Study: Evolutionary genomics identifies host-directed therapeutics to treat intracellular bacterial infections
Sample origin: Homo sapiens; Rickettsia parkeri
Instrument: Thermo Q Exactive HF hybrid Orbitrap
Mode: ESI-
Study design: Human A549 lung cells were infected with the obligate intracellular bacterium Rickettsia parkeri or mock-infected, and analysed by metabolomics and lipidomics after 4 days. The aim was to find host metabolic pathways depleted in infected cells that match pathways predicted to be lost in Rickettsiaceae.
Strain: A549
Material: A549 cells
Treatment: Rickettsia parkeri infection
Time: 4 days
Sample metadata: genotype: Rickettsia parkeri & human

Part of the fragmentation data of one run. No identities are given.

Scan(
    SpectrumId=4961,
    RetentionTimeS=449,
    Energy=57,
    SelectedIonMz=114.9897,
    mz_array=[60.070, 65.590, 66.277, 75.042, 90.039],
    intensity_array=[0.834, 1.000, 0.768, 0.745, 0.825]
)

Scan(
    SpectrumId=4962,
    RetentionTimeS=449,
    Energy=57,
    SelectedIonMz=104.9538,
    mz_array=[50.035, 63.075, 67.977, 76.959, 89.919, 101.117],
    intensity_array=[0.955, 0.774, 0.781, 0.947, 1.000, 0.777]
)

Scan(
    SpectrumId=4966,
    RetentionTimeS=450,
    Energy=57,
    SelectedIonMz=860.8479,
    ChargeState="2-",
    mz_array=[180.973, 248.961, 316.948, 384.935, 452.923, 520.909, 588.897, 656.884, 724.875, 792.859],
    intensity_array=[0.358, 0.631, 1.000, 0.723, 0.701, 0.395, 0.211, 0.135, 0.090, 0.087]
)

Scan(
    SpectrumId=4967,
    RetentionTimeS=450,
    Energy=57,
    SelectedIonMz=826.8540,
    mz_array=[112.986, 180.973, 248.960, 302.689, 316.947, 384.935, 452.922, 588.900],
    intensity_array=[1.000, 0.123, 0.234, 0.058, 0.190, 0.090, 0.064, 0.044]
)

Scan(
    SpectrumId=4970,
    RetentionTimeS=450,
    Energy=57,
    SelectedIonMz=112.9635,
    mz_array=[72.137, 84.991, 94.796],
    intensity_array=[0.385, 1.000, 0.423]
)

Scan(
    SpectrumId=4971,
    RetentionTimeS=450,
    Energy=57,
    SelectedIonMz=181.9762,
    mz_array=[65.082, 82.033, 112.986, 113.989],
    intensity_array=[0.075, 0.065, 0.524, 1.000]
)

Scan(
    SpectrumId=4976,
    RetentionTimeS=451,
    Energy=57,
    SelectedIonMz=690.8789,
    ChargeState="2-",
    mz_array=[112.986, 180.973, 248.961, 316.947, 384.935, 452.922, 520.911, 588.898],
    intensity_array=[1.000, 0.122, 0.410, 0.280, 0.233, 0.168, 0.143, 0.047]
)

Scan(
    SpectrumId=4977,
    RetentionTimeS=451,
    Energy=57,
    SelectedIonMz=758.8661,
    mz_array=[112.986, 180.973, 248.961, 302.685, 316.948, 384.937, 452.924, 520.907],
    intensity_array=[1.000, 0.145, 0.269, 0.047, 0.246, 0.160, 0.101, 0.071]
)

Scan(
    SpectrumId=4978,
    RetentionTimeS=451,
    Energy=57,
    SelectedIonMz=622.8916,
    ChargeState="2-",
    mz_array=[110.726, 112.986, 114.967, 180.973, 248.960, 256.324, 316.948, 384.935, 452.926, 520.909],
    intensity_array=[0.049, 1.000, 0.046, 0.177, 0.416, 0.044, 0.312, 0.185, 0.079, 0.074]
)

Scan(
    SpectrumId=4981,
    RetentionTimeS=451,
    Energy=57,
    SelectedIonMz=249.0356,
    mz_array=[112.986],
    intensity_array=[1.000]
)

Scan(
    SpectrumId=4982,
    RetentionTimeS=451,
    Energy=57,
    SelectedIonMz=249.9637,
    mz_array=[112.986, 113.989, 181.977],
    intensity_array=[1.000, 0.924, 0.040]
)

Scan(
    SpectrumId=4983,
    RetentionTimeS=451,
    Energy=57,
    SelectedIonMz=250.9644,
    mz_array=[55.818, 56.135, 103.250, 112.986, 113.989, 114.990, 172.436, 228.535],
    intensity_array=[0.041, 0.043, 0.046, 1.000, 0.075, 0.851, 0.047, 0.045]
)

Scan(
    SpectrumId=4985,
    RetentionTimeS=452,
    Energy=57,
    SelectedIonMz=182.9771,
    mz_array=[62.264, 83.203, 112.986, 114.990],
    intensity_array=[0.156, 0.147, 0.294, 1.000]
)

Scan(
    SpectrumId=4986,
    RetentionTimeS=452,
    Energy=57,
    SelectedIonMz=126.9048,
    mz_array=[121.220, 126.905],
    intensity_array=[0.017, 1.000]
)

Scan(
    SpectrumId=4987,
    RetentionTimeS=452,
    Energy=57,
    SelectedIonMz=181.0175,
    mz_array=[112.986],
    intensity_array=[1.000]
)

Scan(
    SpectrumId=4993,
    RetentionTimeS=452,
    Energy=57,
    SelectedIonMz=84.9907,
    mz_array=[64.348, 79.638, 80.105],
    intensity_array=[0.932, 1.000, 0.943]
)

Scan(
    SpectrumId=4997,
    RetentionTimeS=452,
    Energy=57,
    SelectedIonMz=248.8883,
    mz_array=[112.986],
    intensity_array=[1.000]
)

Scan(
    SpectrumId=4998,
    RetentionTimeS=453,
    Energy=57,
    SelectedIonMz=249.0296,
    mz_array=[112.986],
    intensity_array=[1.000]
)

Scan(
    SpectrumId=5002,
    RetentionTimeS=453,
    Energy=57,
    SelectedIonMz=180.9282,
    mz_array=[112.986],
    intensity_array=[1.000]
)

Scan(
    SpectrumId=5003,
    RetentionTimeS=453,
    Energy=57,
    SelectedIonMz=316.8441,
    mz_array=[112.986, 180.973],
    intensity_array=[1.000, 0.114]
)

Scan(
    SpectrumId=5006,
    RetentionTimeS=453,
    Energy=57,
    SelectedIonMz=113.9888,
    mz_array=[52.931, 73.922, 81.976, 83.100, 100.087],
    intensity_array=[1.000, 0.947, 0.738, 0.917, 0.852]
)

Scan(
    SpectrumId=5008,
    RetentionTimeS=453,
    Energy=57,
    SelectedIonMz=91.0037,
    mz_array=[62.058, 85.827],
    intensity_array=[0.878, 1.000]
)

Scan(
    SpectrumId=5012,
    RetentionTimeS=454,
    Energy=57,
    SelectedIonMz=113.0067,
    mz_array=[51.985, 58.363, 70.610, 84.991],
    intensity_array=[0.706, 0.675, 0.655, 1.000]
)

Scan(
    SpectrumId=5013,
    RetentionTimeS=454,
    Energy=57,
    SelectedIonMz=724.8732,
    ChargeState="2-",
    mz_array=[112.986, 180.973, 248.961, 316.948, 384.935, 452.923, 520.910],
    intensity_array=[1.000, 0.113, 0.365, 0.556, 0.275, 0.113, 0.044]
)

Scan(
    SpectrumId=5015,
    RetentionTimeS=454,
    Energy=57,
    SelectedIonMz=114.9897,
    mz_array=[97.035, 99.963],
    intensity_array=[1.000, 0.875]
)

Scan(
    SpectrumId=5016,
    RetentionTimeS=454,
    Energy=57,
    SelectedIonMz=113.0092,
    mz_array=[58.341, 73.598, 80.728, 84.991],
    intensity_array=[0.598, 0.662, 0.663, 1.000]
)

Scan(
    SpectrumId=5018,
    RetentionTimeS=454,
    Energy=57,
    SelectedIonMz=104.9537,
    mz_array=[50.744, 55.515, 58.019, 99.841],
    intensity_array=[0.799, 0.796, 1.000, 0.907]
)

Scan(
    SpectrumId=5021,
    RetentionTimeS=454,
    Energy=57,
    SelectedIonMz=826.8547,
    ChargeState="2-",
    mz_array=[180.973, 248.960, 316.948, 384.937, 452.923, 520.912, 588.896, 656.886, 724.878, 792.862],
    intensity_array=[0.452, 1.000, 0.736, 0.336, 0.562, 0.541, 0.434, 0.269, 0.201, 0.174]
)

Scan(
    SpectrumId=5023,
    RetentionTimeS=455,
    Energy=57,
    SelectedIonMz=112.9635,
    mz_array=[63.459, 74.278, 84.991, 85.691, 90.149, 95.731, 97.170, 108.741],
    intensity_array=[0.436, 0.406, 1.000, 0.410, 0.383, 0.380, 0.395, 0.380]
)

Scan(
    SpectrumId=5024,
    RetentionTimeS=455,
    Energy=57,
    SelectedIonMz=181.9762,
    mz_array=[56.970, 112.986, 113.989, 122.110],
    intensity_array=[0.063, 0.480, 1.000, 0.057]
)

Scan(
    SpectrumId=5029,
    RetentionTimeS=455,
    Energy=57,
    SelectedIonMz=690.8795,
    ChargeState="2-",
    mz_array=[112.986, 180.973, 248.961, 302.695, 316.947, 384.936, 452.924, 520.911, 588.896],
    intensity_array=[1.000, 0.123, 0.346, 0.042, 0.282, 0.183, 0.134, 0.062, 0.053]
)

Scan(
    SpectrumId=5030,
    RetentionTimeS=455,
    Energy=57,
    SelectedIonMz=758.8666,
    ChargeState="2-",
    mz_array=[112.986, 180.973, 248.960, 302.701, 316.948, 384.935, 452.924, 520.910, 588.899, 656.889],
    intensity_array=[1.000, 0.155, 0.322, 0.054, 0.283, 0.205, 0.192, 0.142, 0.135, 0.047]
)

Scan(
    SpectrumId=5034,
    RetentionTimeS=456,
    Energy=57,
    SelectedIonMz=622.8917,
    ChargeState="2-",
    mz_array=[102.037, 112.986, 180.973, 248.960, 316.948, 384.935, 452.927, 812.907],
    intensity_array=[0.053, 1.000, 0.101, 0.292, 0.287, 0.127, 0.072, 0.055]
)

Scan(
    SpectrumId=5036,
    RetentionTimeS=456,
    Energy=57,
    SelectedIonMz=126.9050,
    mz_array=[54.424, 55.215, 68.944, 126.905],
    intensity_array=[0.023, 0.024, 0.020, 1.000]
)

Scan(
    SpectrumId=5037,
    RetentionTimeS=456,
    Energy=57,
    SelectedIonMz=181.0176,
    mz_array=[112.986],
    intensity_array=[1.000]
)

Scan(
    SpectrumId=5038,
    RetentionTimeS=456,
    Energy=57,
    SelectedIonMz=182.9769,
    mz_array=[52.882, 56.719, 83.999, 112.794, 112.986, 114.990, 138.544, 138.557, 145.348],
    intensity_array=[0.248, 0.247, 0.268, 0.287, 0.442, 1.000, 0.322, 0.329, 0.272]
)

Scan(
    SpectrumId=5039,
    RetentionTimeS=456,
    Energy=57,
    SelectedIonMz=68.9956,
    mz_array=[52.601, 68.996],
    intensity_array=[0.698, 1.000]
)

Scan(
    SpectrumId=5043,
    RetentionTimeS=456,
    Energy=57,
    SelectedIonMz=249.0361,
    mz_array=[112.986],
    intensity_array=[1.000]
)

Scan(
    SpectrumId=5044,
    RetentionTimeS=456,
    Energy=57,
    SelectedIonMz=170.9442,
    mz_array=[70.666, 71.502, 102.957, 107.836, 118.447],
    intensity_array=[0.384, 0.528, 1.000, 0.416, 0.487]
)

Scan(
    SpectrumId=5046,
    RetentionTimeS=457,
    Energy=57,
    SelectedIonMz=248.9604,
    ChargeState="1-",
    mz_array=[112.986],
    intensity_array=[1.000]
)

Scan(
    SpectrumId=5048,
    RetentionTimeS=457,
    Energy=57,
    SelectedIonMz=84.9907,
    mz_array=[53.939, 56.047, 56.901, 56.912, 62.974, 66.979, 72.025, 75.955, 80.908, 82.047],
    intensity_array=[1.000, 0.829, 0.780, 0.859, 0.788, 0.832, 0.843, 0.803, 0.905, 0.807]
)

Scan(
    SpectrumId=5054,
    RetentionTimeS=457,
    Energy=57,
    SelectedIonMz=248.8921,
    mz_array=[112.986],
    intensity_array=[1.000]
)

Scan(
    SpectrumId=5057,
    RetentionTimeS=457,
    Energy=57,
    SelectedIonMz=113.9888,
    mz_array=[54.799, 75.611, 85.475],
    intensity_array=[1.000, 0.916, 0.967]
)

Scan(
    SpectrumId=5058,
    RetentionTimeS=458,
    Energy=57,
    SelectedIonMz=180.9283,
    mz_array=[112.986],
    intensity_array=[1.000]
)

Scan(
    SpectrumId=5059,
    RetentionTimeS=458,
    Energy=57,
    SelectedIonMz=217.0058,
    mz_array=[90.918, 126.461, 150.061],
    intensity_array=[0.868, 1.000, 0.938]
)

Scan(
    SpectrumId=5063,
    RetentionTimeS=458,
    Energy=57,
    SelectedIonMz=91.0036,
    mz_array=[52.862, 53.720, 61.151, 76.612],
    intensity_array=[0.911, 0.901, 0.978, 1.000]
)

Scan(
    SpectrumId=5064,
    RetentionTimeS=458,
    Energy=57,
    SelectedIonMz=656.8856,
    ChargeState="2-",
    mz_array=[112.986, 180.973, 248.961, 316.948, 384.935],
    intensity_array=[1.000, 0.079, 0.377, 0.314, 0.122]
)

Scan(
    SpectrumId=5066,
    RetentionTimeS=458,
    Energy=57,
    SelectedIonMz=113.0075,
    mz_array=[53.077, 84.991, 93.386, 93.997, 95.494, 97.366, 107.169],
    intensity_array=[0.595, 1.000, 0.640, 0.621, 0.595, 0.616, 0.657]
)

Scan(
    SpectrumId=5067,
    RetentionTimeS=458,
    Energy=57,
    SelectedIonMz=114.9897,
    mz_array=[58.995, 73.708, 75.804, 101.760],
    intensity_array=[0.714, 0.704, 0.714, 1.000]
)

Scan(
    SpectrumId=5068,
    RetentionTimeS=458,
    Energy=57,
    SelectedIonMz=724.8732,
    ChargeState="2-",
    mz_array=[112.986, 180.973, 248.961, 316.948, 384.935, 452.924, 520.908],
    intensity_array=[1.000, 0.119, 0.378, 0.570, 0.275, 0.112, 0.041]
)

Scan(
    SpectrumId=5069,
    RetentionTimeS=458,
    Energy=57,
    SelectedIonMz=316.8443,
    mz_array=[112.986, 180.973],
    intensity_array=[1.000, 0.109]
)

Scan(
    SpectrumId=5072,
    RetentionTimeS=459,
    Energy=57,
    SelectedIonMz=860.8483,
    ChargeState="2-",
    mz_array=[180.973, 248.961, 316.948, 384.935, 452.923, 520.910, 588.896, 656.880, 724.875, 792.861],
    intensity_array=[0.290, 0.712, 1.000, 0.803, 0.666, 0.405, 0.206, 0.123, 0.081, 0.079]
)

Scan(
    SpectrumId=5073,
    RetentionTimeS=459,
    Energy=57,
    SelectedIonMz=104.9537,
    mz_array=[60.055, 63.466, 72.865, 85.377, 93.113, 93.786],
    intensity_array=[1.000, 0.797, 0.862, 0.821, 0.769, 0.830]
)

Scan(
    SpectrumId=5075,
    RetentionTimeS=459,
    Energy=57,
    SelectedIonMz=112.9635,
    mz_array=[51.895, 59.147, 62.643, 65.948, 67.512, 68.852, 84.991, 108.341, 111.173],
    intensity_array=[0.519, 0.526, 0.522, 0.570, 0.504, 0.608, 1.000, 0.568, 0.636]
)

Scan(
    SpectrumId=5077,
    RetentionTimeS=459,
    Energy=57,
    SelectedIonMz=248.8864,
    mz_array=[112.986],
    intensity_array=[1.000]
)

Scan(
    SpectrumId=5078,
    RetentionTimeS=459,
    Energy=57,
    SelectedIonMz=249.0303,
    mz_array=[112.986],
    intensity_array=[1.000]
)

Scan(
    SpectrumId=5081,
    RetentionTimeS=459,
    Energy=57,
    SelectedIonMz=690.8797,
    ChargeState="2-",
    mz_array=[112.986, 180.973, 248.960, 302.689, 316.948, 384.937, 452.923, 520.911, 588.901],
    intensity_array=[1.000, 0.140, 0.271, 0.048, 0.241, 0.204, 0.146, 0.080, 0.050]
)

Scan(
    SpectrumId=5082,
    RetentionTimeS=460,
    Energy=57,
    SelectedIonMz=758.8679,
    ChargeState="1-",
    mz_array=[91.022, 112.986, 180.972, 248.961, 316.948, 363.317, 384.935, 452.919, 520.910, 521.917],
    intensity_array=[0.050, 1.000, 0.068, 0.284, 0.131, 0.044, 0.120, 0.111, 0.064, 0.059]
)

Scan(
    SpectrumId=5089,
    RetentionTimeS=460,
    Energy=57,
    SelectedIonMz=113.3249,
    mz_array=[51.078, 59.789, 84.991, 87.916],
    intensity_array=[0.631, 0.551, 1.000, 0.610]
)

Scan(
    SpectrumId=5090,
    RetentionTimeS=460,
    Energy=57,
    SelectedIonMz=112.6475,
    mz_array=[51.021, 110.190, 110.588],
    intensity_array=[0.853, 0.960, 1.000]
)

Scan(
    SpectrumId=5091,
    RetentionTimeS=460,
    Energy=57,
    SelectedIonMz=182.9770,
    mz_array=[73.492, 75.186, 83.338, 91.694, 104.922, 112.986, 114.990, 125.818],
    intensity_array=[0.343, 0.340, 0.423, 0.390, 0.363, 0.450, 1.000, 0.379]
)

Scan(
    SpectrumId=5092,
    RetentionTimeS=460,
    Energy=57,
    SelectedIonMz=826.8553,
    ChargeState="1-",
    mz_array=[112.986, 151.008, 180.973, 248.959, 315.902, 316.947, 384.935, 452.921, 493.869, 588.907],
    intensity_array=[1.000, 0.042, 0.103, 0.152, 0.049, 0.125, 0.086, 0.089, 0.045, 0.049]
)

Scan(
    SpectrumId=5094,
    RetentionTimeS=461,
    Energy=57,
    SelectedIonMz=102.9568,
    mz_array=[50.769, 74.459, 84.116, 86.870],
    intensity_array=[1.000, 0.899, 0.807, 0.938]
)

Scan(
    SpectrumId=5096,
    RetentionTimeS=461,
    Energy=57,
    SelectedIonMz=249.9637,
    mz_array=[104.982, 112.986, 113.989, 168.795],
    intensity_array=[0.044, 1.000, 0.979, 0.050]
)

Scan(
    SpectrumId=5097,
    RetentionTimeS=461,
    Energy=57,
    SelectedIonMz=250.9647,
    mz_array=[104.918, 112.986, 114.990, 182.044],
    intensity_array=[0.092, 0.979, 1.000, 0.085]
)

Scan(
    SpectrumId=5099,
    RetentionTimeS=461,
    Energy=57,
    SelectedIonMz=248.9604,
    mz_array=[112.986],
    intensity_array=[1.000]
)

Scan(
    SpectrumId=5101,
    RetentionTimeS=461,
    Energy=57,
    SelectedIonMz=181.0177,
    mz_array=[112.986],
    intensity_array=[1.000]
)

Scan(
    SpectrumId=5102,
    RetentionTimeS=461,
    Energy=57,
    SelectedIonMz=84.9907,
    mz_array=[72.102],
    intensity_array=[1.000]
)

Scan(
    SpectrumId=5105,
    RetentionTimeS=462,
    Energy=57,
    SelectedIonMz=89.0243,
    mz_array=[51.268, 89.024],
    intensity_array=[0.117, 1.000]
)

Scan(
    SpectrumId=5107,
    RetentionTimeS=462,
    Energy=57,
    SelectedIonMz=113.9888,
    mz_array=[64.418, 64.820, 64.873, 66.550, 94.705],
    intensity_array=[0.901, 0.957, 0.893, 0.895, 1.000]
)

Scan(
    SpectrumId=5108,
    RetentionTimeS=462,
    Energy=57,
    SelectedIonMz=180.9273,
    mz_array=[112.986],
    intensity_array=[1.000]
)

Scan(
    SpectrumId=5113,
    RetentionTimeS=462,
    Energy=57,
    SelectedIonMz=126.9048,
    mz_array=[54.685, 72.084, 90.408, 92.425, 93.292, 107.193, 126.905],
    intensity_array=[0.024, 0.028, 0.029, 0.025, 0.024, 0.026, 1.000]
)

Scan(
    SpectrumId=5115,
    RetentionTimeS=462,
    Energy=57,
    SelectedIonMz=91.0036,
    mz_array=[50.530, 57.149, 59.942, 69.788, 70.467, 84.084],
    intensity_array=[1.000, 0.938, 0.873, 0.979, 0.944, 0.922]
)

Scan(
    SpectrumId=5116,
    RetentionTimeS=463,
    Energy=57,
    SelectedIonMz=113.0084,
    mz_array=[53.095, 55.522, 77.299, 84.991],
    intensity_array=[0.758, 0.671, 0.702, 1.000]
)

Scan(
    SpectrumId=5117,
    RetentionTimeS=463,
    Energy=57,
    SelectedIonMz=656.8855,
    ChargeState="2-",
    mz_array=[112.986, 180.973, 248.960, 316.948, 384.936],
    intensity_array=[1.000, 0.077, 0.336, 0.285, 0.119]
)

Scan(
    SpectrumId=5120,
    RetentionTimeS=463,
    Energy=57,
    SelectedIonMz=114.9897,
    mz_array=[61.006, 94.168],
    intensity_array=[0.952, 1.000]
)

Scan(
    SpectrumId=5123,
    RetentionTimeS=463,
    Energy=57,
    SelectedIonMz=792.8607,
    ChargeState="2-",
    mz_array=[112.986, 180.973, 248.960, 316.948, 384.935, 452.923, 520.910, 588.896],
    intensity_array=[1.000, 0.095, 0.331, 0.375, 0.342, 0.187, 0.100, 0.051]
)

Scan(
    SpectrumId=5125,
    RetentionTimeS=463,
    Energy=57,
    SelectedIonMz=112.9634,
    mz_array=[56.080, 66.787, 84.990, 87.217, 92.497],
    intensity_array=[0.429, 0.543, 1.000, 0.462, 0.475]
)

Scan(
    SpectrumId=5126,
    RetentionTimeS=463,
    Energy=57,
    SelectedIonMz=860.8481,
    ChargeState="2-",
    mz_array=[180.973, 248.960, 316.948, 384.935, 452.923, 520.910, 588.898, 656.887, 724.874, 792.857],
    intensity_array=[0.375, 0.722, 1.000, 0.728, 0.735, 0.396, 0.244, 0.132, 0.090, 0.101]
)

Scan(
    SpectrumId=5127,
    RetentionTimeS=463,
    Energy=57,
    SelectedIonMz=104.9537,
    mz_array=[66.201, 70.893],
    intensity_array=[1.000, 0.934]
)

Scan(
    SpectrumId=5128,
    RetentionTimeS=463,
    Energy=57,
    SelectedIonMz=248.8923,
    mz_array=[112.986],
    intensity_array=[1.000]
)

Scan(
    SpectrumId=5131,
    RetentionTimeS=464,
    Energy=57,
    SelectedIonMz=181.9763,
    mz_array=[51.089, 60.808, 84.090, 112.985, 113.989],
    intensity_array=[0.135, 0.130, 0.127, 0.443, 1.000]
)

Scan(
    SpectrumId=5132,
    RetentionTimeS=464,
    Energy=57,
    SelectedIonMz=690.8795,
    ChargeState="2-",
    mz_array=[112.986, 180.972, 248.960, 316.948, 384.936, 452.924, 520.909, 588.897],
    intensity_array=[1.000, 0.147, 0.404, 0.303, 0.221, 0.164, 0.105, 0.071]
)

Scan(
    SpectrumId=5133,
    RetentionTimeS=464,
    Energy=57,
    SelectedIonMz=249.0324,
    mz_array=[112.986],
    intensity_array=[1.000]
)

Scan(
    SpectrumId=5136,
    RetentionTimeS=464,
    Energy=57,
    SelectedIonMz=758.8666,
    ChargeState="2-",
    mz_array=[112.986, 180.973, 248.960, 316.948, 384.936, 452.921, 520.909, 588.898, 656.879],
    intensity_array=[1.000, 0.186, 0.373, 0.224, 0.193, 0.151, 0.143, 0.112, 0.044]
)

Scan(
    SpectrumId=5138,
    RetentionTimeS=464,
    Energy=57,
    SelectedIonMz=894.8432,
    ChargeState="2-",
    mz_array=[180.973, 248.960, 316.948, 384.935, 452.922, 520.910, 588.900, 656.885, 724.873, 792.863],
    intensity_array=[0.398, 1.000, 0.638, 0.481, 0.479, 0.387, 0.503, 0.308, 0.420, 0.222]
)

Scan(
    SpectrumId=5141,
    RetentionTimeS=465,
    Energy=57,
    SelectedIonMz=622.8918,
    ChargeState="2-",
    mz_array=[112.986, 175.049, 177.580, 180.972, 248.960, 316.948, 384.935, 452.924, 788.768, 934.489],
    intensity_array=[1.000, 0.095, 0.090, 0.190, 0.496, 0.326, 0.100, 0.114, 0.093, 0.102]
)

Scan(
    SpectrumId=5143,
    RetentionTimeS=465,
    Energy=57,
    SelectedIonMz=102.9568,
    mz_array=[53.558, 54.453, 58.825, 71.288],
    intensity_array=[0.909, 1.000, 0.929, 0.919]
)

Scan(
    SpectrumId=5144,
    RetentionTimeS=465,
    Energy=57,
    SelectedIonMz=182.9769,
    mz_array=[51.899, 57.163, 58.186, 67.615, 87.731, 111.316, 111.807, 112.985, 114.990, 139.392],
    intensity_array=[0.381, 0.354, 0.385, 0.348, 0.349, 0.327, 0.357, 0.778, 1.000, 0.469]
)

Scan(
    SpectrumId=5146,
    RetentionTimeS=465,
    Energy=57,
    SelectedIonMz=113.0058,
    mz_array=[50.543, 54.186, 63.825, 72.740, 77.758, 94.643],
    intensity_array=[0.798, 0.846, 0.789, 0.914, 0.855, 1.000]
)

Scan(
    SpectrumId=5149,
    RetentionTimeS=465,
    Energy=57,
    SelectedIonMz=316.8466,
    mz_array=[112.986, 180.973],
    intensity_array=[1.000, 0.119]
)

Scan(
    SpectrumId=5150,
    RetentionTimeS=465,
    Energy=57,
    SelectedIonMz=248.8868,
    mz_array=[112.986],
    intensity_array=[1.000]
)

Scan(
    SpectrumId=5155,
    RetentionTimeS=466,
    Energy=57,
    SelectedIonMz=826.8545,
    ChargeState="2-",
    mz_array=[180.973, 248.960, 316.947, 384.933, 452.919, 520.909, 588.899, 656.888, 724.872, 792.866],
    intensity_array=[0.554, 1.000, 0.703, 0.447, 0.538, 0.392, 0.479, 0.283, 0.310, 0.162]
)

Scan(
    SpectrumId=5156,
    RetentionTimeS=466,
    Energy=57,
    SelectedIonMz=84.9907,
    mz_array=[57.146, 70.512, 76.655, 78.571],
    intensity_array=[0.893, 1.000, 0.996, 0.943]
)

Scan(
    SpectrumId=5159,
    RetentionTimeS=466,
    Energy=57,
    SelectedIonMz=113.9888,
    mz_array=[53.375, 63.874, 96.120, 99.955, 104.245, 105.736, 111.746],
    intensity_array=[0.719, 0.963, 0.864, 0.831, 0.783, 1.000, 0.886]
)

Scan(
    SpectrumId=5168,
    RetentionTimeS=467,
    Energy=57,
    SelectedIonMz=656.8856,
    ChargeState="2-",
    mz_array=[112.986, 180.973, 248.961, 316.948, 384.936, 452.923],
    intensity_array=[1.000, 0.126, 0.669, 0.586, 0.224, 0.058]
)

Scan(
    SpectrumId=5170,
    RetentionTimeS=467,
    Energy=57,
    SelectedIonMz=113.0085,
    mz_array=[54.221, 56.516, 60.897, 69.776, 72.297, 74.574, 84.991, 92.111],
    intensity_array=[0.564, 0.589, 0.662, 0.636, 0.589, 0.648, 1.000, 0.546]
)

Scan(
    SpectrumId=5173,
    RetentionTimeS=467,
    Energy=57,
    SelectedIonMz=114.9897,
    mz_array=[59.994, 72.727, 73.307, 81.456, 85.473],
    intensity_array=[1.000, 0.814, 0.906, 0.774, 0.915]
)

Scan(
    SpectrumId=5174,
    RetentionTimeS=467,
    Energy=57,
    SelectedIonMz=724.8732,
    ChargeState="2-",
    mz_array=[112.986, 180.973, 248.961, 316.948, 384.935, 452.925, 520.908],
    intensity_array=[1.000, 0.125, 0.406, 0.610, 0.310, 0.133, 0.055]
)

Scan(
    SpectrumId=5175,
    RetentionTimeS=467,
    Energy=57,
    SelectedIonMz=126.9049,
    mz_array=[54.904, 57.256, 57.323, 60.350, 64.410, 66.742, 77.395, 91.554, 126.905],
    intensity_array=[0.020, 0.022, 0.020, 0.024, 0.020, 0.024, 0.025, 0.022, 1.000]
)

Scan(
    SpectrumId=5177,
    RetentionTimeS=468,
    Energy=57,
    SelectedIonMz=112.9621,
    mz_array=[51.594, 55.668, 58.322, 62.390, 70.744, 80.149, 83.565, 84.991, 91.101],
    intensity_array=[0.327, 0.351, 0.385, 0.361, 0.359, 0.462, 0.373, 1.000, 0.376]
)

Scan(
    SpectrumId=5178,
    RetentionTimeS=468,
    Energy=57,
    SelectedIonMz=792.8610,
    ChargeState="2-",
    mz_array=[112.986, 180.973, 248.960, 316.948, 384.935, 452.923, 520.911, 588.899, 656.885],
    intensity_array=[1.000, 0.113, 0.415, 0.464, 0.469, 0.264, 0.149, 0.066, 0.045]
)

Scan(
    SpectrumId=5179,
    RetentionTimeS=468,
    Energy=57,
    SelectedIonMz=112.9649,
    mz_array=[68.996, 84.991],
    intensity_array=[0.175, 1.000]
)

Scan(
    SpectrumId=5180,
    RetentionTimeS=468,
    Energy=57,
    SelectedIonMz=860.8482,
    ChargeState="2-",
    mz_array=[180.973, 248.960, 316.947, 384.936, 452.923, 520.910, 588.898, 656.890, 724.860, 792.861],
    intensity_array=[0.338, 0.607, 1.000, 0.772, 0.725, 0.427, 0.238, 0.107, 0.061, 0.063]
)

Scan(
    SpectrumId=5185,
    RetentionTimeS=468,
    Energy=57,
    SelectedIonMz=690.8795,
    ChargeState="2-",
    mz_array=[112.986, 180.973, 248.960, 316.948, 384.936, 452.924, 520.909, 588.896],
    intensity_array=[1.000, 0.197, 0.418, 0.355, 0.231, 0.182, 0.155, 0.059]
)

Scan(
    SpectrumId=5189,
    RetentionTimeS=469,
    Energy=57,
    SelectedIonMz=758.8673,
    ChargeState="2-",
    mz_array=[112.986, 180.973, 217.437, 248.961, 316.949, 384.936, 452.923, 520.910, 588.896, 656.886],
    intensity_array=[1.000, 0.233, 0.073, 0.414, 0.283, 0.210, 0.209, 0.247, 0.150, 0.070]
)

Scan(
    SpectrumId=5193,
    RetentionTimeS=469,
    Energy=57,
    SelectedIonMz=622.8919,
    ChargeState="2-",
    mz_array=[86.655, 112.986, 180.973, 235.520, 246.217, 248.960, 308.539, 316.948, 384.938, 639.995],
    intensity_array=[0.070, 1.000, 0.146, 0.074, 0.080, 0.367, 0.071, 0.264, 0.206, 0.084]
)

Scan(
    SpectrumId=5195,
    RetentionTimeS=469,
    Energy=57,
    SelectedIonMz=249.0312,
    mz_array=[112.986],
    intensity_array=[1.000]
)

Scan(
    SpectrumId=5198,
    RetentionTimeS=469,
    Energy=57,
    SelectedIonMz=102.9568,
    mz_array=[50.046, 59.017, 63.905, 70.102, 73.928, 80.924, 86.077, 87.068, 89.044, 91.959],
    intensity_array=[0.784, 1.000, 0.807, 0.880, 0.832, 0.791, 0.953, 0.887, 0.872, 0.798]
)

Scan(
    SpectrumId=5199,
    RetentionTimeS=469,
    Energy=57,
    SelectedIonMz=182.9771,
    mz_array=[57.370, 112.986, 114.990, 146.926],
    intensity_array=[0.412, 0.838, 1.000, 0.423]
)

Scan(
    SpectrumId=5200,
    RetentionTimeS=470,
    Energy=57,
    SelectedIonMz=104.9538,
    mz_array=[54.095, 55.957, 56.126, 81.818, 83.997, 86.909],
    intensity_array=[0.713, 0.845, 0.752, 0.773, 1.000, 0.957]
)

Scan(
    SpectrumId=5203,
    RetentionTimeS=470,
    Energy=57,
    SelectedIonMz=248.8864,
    mz_array=[112.986],
    intensity_array=[1.000]
)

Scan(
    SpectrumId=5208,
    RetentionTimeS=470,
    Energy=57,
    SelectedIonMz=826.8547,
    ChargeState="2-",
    mz_array=[180.972, 248.960, 316.947, 384.935, 452.925, 520.908, 588.899, 656.887, 724.877, 792.868],
    intensity_array=[0.506, 1.000, 0.609, 0.495, 0.398, 0.523, 0.513, 0.210, 0.234, 0.121]
)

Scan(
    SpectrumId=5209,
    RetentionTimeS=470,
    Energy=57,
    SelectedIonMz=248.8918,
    mz_array=[112.986],
    intensity_array=[1.000]
)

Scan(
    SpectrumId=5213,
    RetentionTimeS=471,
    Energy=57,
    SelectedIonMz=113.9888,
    mz_array=[54.431, 86.804, 89.720, 95.800],
    intensity_array=[0.976, 0.933, 0.922, 1.000]
)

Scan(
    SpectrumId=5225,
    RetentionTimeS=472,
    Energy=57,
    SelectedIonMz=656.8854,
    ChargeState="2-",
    mz_array=[112.986, 180.973, 248.960, 316.948, 384.936, 452.924],
    intensity_array=[1.000, 0.117, 0.636, 0.574, 0.210, 0.059]
)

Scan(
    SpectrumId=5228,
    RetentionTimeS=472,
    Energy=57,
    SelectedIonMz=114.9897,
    mz_array=[51.693, 51.727],
    intensity_array=[0.910, 1.000]
)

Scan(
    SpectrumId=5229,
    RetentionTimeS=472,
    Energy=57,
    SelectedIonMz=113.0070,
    mz_array=[58.362, 60.203, 84.991, 104.727],
    intensity_array=[0.711, 0.562, 1.000, 0.658]
)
